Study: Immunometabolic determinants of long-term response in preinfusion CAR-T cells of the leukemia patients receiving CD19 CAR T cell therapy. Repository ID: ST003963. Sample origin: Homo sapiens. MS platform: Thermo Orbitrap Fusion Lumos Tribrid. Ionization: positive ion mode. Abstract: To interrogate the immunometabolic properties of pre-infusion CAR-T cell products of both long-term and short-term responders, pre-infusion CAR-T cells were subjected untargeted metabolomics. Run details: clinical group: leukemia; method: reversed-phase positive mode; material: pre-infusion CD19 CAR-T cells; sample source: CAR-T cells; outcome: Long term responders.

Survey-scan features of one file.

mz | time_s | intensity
178.1227 | 719 | 6.8e5
800.7113 | 719 | 6.0e5
720.5540 | 719 | 5.7e5
556.8615 | 719 | 5.0e5
420.8852 | 719 | 4.6e5
194.1176 | 719 | 4.3e5
869.6994 | 719 | 4.2e5
799.6431 | 719 | 4.2e5
488.8733 | 719 | 3.5e5
310.9131 | 719 | 3.4e5
352.8978 | 719 | 3.1e5
880.5910 | 719 | 3.0e5
218.2114 | 719 | 2.8e5
863.5641 | 719 | 2.8e5
923.7366 | 719 | 2.6e5
146.9804 | 719 | 2.5e5
844.6099 | 719 | 2.4e5
837.5477 | 719 | 2.4e5
729.6470 | 719 | 2.2e5
878.5784 | 719 | 2.0e5
797.5288 | 719 | 1.9e5
540.8897 | 720 | 8.9e5
608.8774 | 720 | 8.5e5
702.8640 | 720 | 8.1e5
186.2217 | 720 | 7.5e5
634.8766 | 720 | 6.5e5
472.9022 | 720 | 6.1e5
790.5590 | 720 | 5.5e5
378.9005 | 720 | 5.5e5
144.9822 | 720 | 4.8e5
838.8381 | 720 | 4.8e5
114.0912 | 720 | 4.5e5
770.8511 | 720 | 4.2e5
514.8754 | 720 | 4.2e5
537.1665 | 720 | 4.1e5
214.2529 | 720 | 3.1e5
138.0912 | 720 | 3.0e5
142.1590 | 720 | 2.4e5
692.8355 | 720 | 2.4e5
744.8521 | 720 | 2.3e5
726.6285 | 720 | 2.3e5
152.0706 | 720 | 2.0e5
705.5884 | 720 | 1.9e5
826.5955 | 720 | 1.6e6
834.6005 | 720 | 1.6e6
140.0681 | 720 | 1.5e6
806.5687 | 720 | 1.4e6
746.6067 | 720 | 1.1e6
811.6694 | 720 | 1.1e6
828.7333 | 720 | 9.7e5
701.5598 | 720 | 8.8e5
830.7488 | 720 | 8.4e5
703.5749 | 720 | 8.1e5
156.0421 | 720 | 7.2e5
813.6190 | 720 | 6.4e5
800.5799 | 720 | 5.2e5
828.6075 | 720 | 4.2e5
759.6379 | 720 | 3.9e5
788.6713 | 720 | 3.9e5
802.6617 | 720 | 3.6e5
624.8495 | 720 | 3.4e5
827.7303 | 720 | 3.0e5
796.6242 | 720 | 3.0e5
838.6314 | 720 | 2.8e5
818.5926 | 720 | 2.8e5
799.7083 | 720 | 2.6e5
147.1129 | 720 | 2.6e5
772.6212 | 720 | 2.5e5
748.5832 | 720 | 2.4e5
718.5746 | 720 | 2.3e5
676.8647 | 720 | 2.1e5
798.5407 | 721 | 6.9e5
136.0869 | 722 | 6.7e5
288.9219 | 722 | 4.4e5
776.5794 | 722 | 3.9e5
828.6689 | 722 | 2.6e5
142.0974 | 722 | 2.5e5
140.1181 | 722 | 2.5e5
306.8943 | 722 | 2.4e5
153.1135 | 723 | 1.5e6
163.0977 | 723 | 1.3e6
122.0713 | 723 | 1.2e6
150.1026 | 723 | 1.2e6
100.5098 | 723 | 1.2e6
202.1086 | 723 | 1.2e6
165.1134 | 723 | 1.0e6
169.1083 | 723 | 9.2e5
138.1025 | 723 | 8.9e5
110.0086 | 723 | 8.7e5
176.0931 | 723 | 8.5e5
178.1088 | 723 | 7.7e5
137.0821 | 723 | 7.7e5
149.0822 | 723 | 7.6e5
325.1885 | 723 | 7.5e5
190.1088 | 723 | 5.9e5
177.1135 | 723 | 5.5e5
125.0822 | 723 | 5.0e5
154.0975 | 723 | 4.8e5
204.1243 | 723 | 4.7e5
129.1022 | 723 | 4.7e5
109.0760 | 723 | 4.4e5
220.9346 | 723 | 3.9e5
128.0817 | 723 | 3.9e5
161.0821 | 723 | 3.8e5
179.1293 | 723 | 3.8e5
148.0870 | 723 | 3.6e5
114.1025 | 723 | 3.5e5
139.0977 | 723 | 3.3e5
194.1401 | 723 | 3.1e5
175.0979 | 723 | 3.0e5
155.0928 | 723 | 3.0e5
170.0923 | 723 | 2.9e5
164.1182 | 723 | 2.8e5
180.1245 | 723 | 2.6e5
154.1339 | 723 | 2.4e5
169.0457 | 723 | 2.3e5
125.1073 | 723 | 2.3e5
152.1183 | 723 | 2.2e5
134.0712 | 723 | 2.1e5
165.0770 | 723 | 2.1e5
152.0819 | 723 | 2.0e5
156.1131 | 723 | 1.9e5
158.0924 | 723 | 1.9e5
120.0556 | 723 | 1.9e5
271.9166 | 723 | 1.2e6
140.9956 | 723 | 1.2e6
239.9668 | 723 | 1.1e6
128.0192 | 723 | 9.0e5
275.9124 | 723 | 8.7e5
143.9590 | 723 | 8.6e5
140.9616 | 723 | 6.0e5
154.0050 | 723 | 5.5e5
143.9809 | 723 | 5.0e5
293.8851 | 723 | 4.9e5
142.9912 | 723 | 4.7e5
282.9051 | 723 | 4.7e5
257.9394 | 723 | 4.5e5
138.9952 | 723 | 4.5e5
161.9695 | 723 | 4.5e5
152.9472 | 723 | 4.3e5
289.8894 | 723 | 4.3e5
181.9884 | 723 | 4.2e5
185.9835 | 723 | 4.2e5
291.8897 | 723 | 4.0e5
300.8780 | 723 | 3.5e5
145.9544 | 723 | 3.5e5
188.9787 | 723 | 3.2e5
214.9175 | 723 | 3.2e5
314.9436 | 723 | 3.0e5
298.8777 | 723 | 2.6e5
159.9691 | 723 | 2.6e5
291.9277 | 723 | 2.5e5
138.0273 | 723 | 2.5e5
129.9791 | 723 | 2.1e5
350.8925 | 723 | 2.0e5
527.8498 | 723 | 1.9e5
171.0056 | 723 | 1.8e5
128.1182 | 724 | 1.5e6
139.0178 | 724 | 1.0e6
223.9885 | 724 | 7.0e5
112.9783 | 724 | 6.0e5
207.0175 | 724 | 5.9e5
155.1291 | 724 | 5.2e5
165.9909 | 724 | 4.6e5
235.9624 | 724 | 3.8e5
399.7697 | 724 | 3.7e5
100.0111 | 724 | 3.4e5
140.9856 | 724 | 3.1e5
116.9718 | 724 | 2.8e5
100.0139 | 724 | 2.8e5
101.5087 | 724 | 2.7e5
102.5355 | 724 | 2.2e5
209.0130 | 724 | 2.0e5
332.9163 | 724 | 2.0e5
167.9863 | 724 | 1.9e5
111.5218 | 724 | 6.4e5
156.9906 | 724 | 5.6e5
113.0166 | 724 | 5.2e5
112.9667 | 724 | 4.4e5
117.9595 | 724 | 3.5e5
130.1338 | 724 | 2.7e5
233.9667 | 724 | 2.7e5
130.0974 | 724 | 2.6e5
111.5189 | 724 | 2.3e5
138.9800 | 724 | 2.0e5
165.9828 | 725 | 1.1e6
110.0200 | 725 | 8.3e5
195.9935 | 725 | 4.9e5
122.9640 | 725 | 2.9e5
523.8553 | 725 | 2.8e5
154.9669 | 725 | 2.4e5
158.9860 | 725 | 2.0e5
111.0916 | 725 | 1.4e6
147.0309 | 725 | 7.3e5
132.0035 | 725 | 6.9e5
173.0301 | 725 | 4.0e5
150.0142 | 725 | 3.8e5
126.9719 | 725 | 2.1e5
486.4524 | 726 | 8.6e5
186.9563 | 726 | 6.6e5
